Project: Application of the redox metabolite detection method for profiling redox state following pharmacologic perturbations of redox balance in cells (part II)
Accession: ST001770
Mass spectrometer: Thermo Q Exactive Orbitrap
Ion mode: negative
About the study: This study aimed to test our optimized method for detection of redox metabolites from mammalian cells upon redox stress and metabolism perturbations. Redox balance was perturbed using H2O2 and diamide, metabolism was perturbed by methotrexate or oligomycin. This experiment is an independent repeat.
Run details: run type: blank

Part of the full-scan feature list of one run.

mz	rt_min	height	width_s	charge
239.202	1.65	3.5e4	11	-
125.025	1.65	3.3e4	17	-
158.082	1.65	3.2e4	11	-
270.252	1.65	2.9e4	9	-
133.945	1.65	2.7e4	11	-
347.886	1.65	2.7e4	7	-
224.093	1.65	2.3e4	9	-
287.223	1.65	2.3e4	13	-
221.150	1.65	2.2e4	15	-
287.993	1.65	2.0e4	11	-
403.265	1.65	1.9e4	15	-
434.856	1.65	1.9e4	13	-
262.908	1.65	1.9e4	7	-
423.234	1.65	1.8e4	7	-
347.244	1.65	1.8e4	11	-
239.093	1.65	1.8e4	9	-
381.247	1.65	1.7e4	11	-
698.479	1.67	2.6e4	7	-
651.477	1.67	2.2e4	7	-
186.115	1.69	3.4e4	15	-
93.019	1.69	3.4e4	15	-
96.989	1.69	3.1e4	17	-
394.852	1.69	2.8e4	7	-
99.082	1.69	2.7e4	9	-
184.106	1.69	2.6e4	13	-
341.180	1.69	2.5e4	7	-
373.046	1.69	2.4e4	20	-
240.871	1.69	2.3e4	17	-
343.114	1.69	2.0e4	7	-
231.124	1.69	1.9e4	9	-
293.151	1.69	1.9e4	7	-
234.065	1.69	1.9e4	9	-
497.168	1.69	1.8e4	4	-
575.021	1.69	1.7e4	13	-
313.203	1.69	1.7e4	9	-
325.168	1.71	1.8e4	11	-
379.882	1.73	3.7e4	4	-
537.113	1.73	2.8e4	13	-
207.945	1.73	2.8e4	13	-
523.253	1.73	2.7e4	7	-
435.144	1.73	2.2e4	9	-
299.259	1.73	2.1e4	9	-
270.101	1.73	2.0e4	7	-
246.930	1.73	2.0e4	4	-
611.959	1.73	1.8e4	7	-
293.196	1.73	1.8e4	7	-
335.900	1.73	1.8e4	11	-
97.030	1.76	3.5e4	48	-
214.833	1.76	3.0e4	13	-
244.986	1.76	3.0e4	33	-
156.067	1.76	2.6e4	11	-
315.075	1.76	2.4e4	11	-
299.159	1.76	2.4e4	9	-
389.077	1.76	2.1e4	4	-
242.104	1.76	2.1e4	11	-
241.108	1.76	2.0e4	7	-
540.820	1.76	1.8e4	7	-
285.171	1.76	1.8e4	4	-
397.333	1.76	1.7e4	9	-
298.130	1.78	3.2e4	12	-
373.064	1.78	2.1e4	11	-
422.997	1.80	3.4e4	9	-
166.015	1.80	3.3e4	11	-
315.254	1.80	3.2e4	15	-
170.091	1.80	3.0e4	9	-
237.150	1.80	2.9e4	15	-
262.907	1.80	2.6e4	7	-
122.025	1.80	2.6e4	9	-
328.156	1.80	2.4e4	7	-
283.155	1.80	2.2e4	15	-
256.927	1.80	2.1e4	9	-
423.235	1.80	2.0e4	4	-
401.291	1.80	2.0e4	11	-
224.137	1.80	1.9e4	13	-
524.975	1.80	1.9e4	4	-
225.025	1.80	1.8e4	13	-
472.809	1.80	1.7e4	7	-
152.072	1.84	3.1e4	15	-
305.213	1.84	2.6e4	11	-
283.192	1.84	2.6e4	11	-
417.134	1.84	2.4e4	11	-
228.926	1.84	2.2e4	10	-
281.176	1.84	2.1e4	17	-
224.166	1.84	1.9e4	13	-
336.900	1.84	1.9e4	7	-
229.072	1.84	1.8e4	10	-
240.059	1.86	3.5e4	21	-
257.140	1.86	3.0e4	9	-
243.124	1.86	2.1e4	9	-
259.963	1.87	3.3e4	7	-
223.171	1.87	3.1e4	13	-
169.135	1.87	3.1e4	9	-
268.119	1.87	2.9e4	33	-
274.003	1.87	2.9e4	7	-
332.174	1.87	2.8e4	7	-
271.155	1.87	2.6e4	13	-
354.204	1.87	2.5e4	7	-
221.150	1.87	2.5e4	13	-
240.871	1.87	2.4e4	9	-
243.197	1.87	2.2e4	11	-
